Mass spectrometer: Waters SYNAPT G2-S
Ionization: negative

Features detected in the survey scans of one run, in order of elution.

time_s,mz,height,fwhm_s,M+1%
296,277.0379,2.2e5,11,-
296,327.0416,1.9e5,15,-
296,288.0887,1.9e5,21,-
296,176.9198,1.8e5,34,-
296,449.9931,1.8e5,29,-
296,131.0369,9.2e4,31,-
296,782.1341,9.0e4,9,-
296,597.0758,5.8e4,17,-
298,926.9175,5.0e5,25,-
298,697.9445,4.0e5,23,-
298,695.9432,2.3e5,29,-
298,689.9402,2.3e5,29,-
298,310.1019,2.0e5,11,-
298,478.9288,1.1e5,23,-
298,661.9795,1.1e5,21,-
298,486.9286,8.3e4,17,-
298,369.0613,8.2e4,17,-
300,624.0923,2.6e5,19,-
300,543.0860,2.3e5,11,-
300,910.9549,1.8e5,21,-
300,164.0463,1.7e5,16,-
300,121.0288,8.1e4,10,-
302,864.1023,3.3e5,12,-
302,690.9361,2.0e5,19,-
302,163.0390,1.9e5,23,-
302,271.0476,1.3e5,12,-
302,317.0207,9.4e4,8,-
304,646.1416,4.2e5,10,-
304,354.0753,3.0e5,14,-
304,270.0412,2.9e5,17,-
304,303.0502,2.7e5,16,-
304,296.0784,2.7e5,15,-
304,524.9319,2.0e5,18,-
304,309.9649,1.3e5,19,-
304,566.9415,1.1e5,14,-
304,179.0334,9.1e4,12,-
304,211.0236,7.8e4,8,-
307,258.9834,4.0e5,14,-
309,343.0371,4.8e5,24,-
309,209.0456,1.9e5,40,-
311,357.0493,4.8e5,6,-
311,220.9936,4.6e5,15,-
311,270.9884,3.9e5,17,-
311,363.8891,2.1e5,44,-
311,413.0768,2.0e5,28,-
311,191.0255,1.7e5,17,-
311,320.9574,1.0e5,14,-
313,525.9850,5.2e5,17,-
313,290.0197,3.8e5,17,-
313,291.0145,3.6e5,19,-
313,413.0649,1.8e5,15,-
315,389.0965,4.4e5,11,-
315,232.0209,3.2e5,13,-
315,252.0860,2.4e5,9,-
315,541.9511,2.0e5,13,-
315,561.1161,1.6e5,13,-
315,134.0370,1.6e5,19,-
315,172.0964,1.6e5,13,-
315,178.0242,1.4e5,17,-
315,394.9697,1.4e5,13,-
317,439.0753,4.1e5,21,-
317,228.1219,3.8e5,9,-
317,309.0095,3.7e5,19,-
317,297.0046,1.5e5,17,-
319,496.0256,4.6e5,15,-
319,407.0632,3.5e5,15,-
319,166.0613,2.8e5,19,-
319,181.0854,2.5e5,21,-
321,754.1204,3.8e5,13,-
321,541.1104,3.1e5,13,-
321,399.0851,2.2e5,23,-
321,461.0889,1.8e5,10,-
321,511.9330,1.8e5,11,-
323,244.0320,1.3e5,19,-
323,347.9183,1.2e5,19,-
325,258.9884,4.5e5,28,-
325,388.0213,3.0e5,35,-
325,137.0598,2.9e5,16,-
325,381.0742,2.5e5,14,-
325,283.9885,1.7e5,31,-
325,181.0490,1.5e5,16,-
325,121.0650,1.3e5,12,-
325,119.0498,1.1e5,12,-
327,312.0142,4.8e5,10,-
327,279.0992,4.3e5,24,-
327,150.0319,2.5e5,12,-
327,349.9997,2.3e5,33,-
327,391.1473,2.2e5,10,-
327,192.9629,1.9e5,29,-
327,266.9913,1.6e5,12,-
327,285.0035,1.4e5,18,-
330,588.1315,4.2e5,11,-
330,301.0012,4.1e5,17,-
330,361.1399,3.9e5,16,-
330,258.9917,3.9e5,65,-
330,463.1281,1.5e5,12,-
330,286.0016,1.3e5,25,-
332,251.1378,4.7e5,15,-
332,264.0895,3.7e5,30,-
332,469.0792,2.3e5,15,-
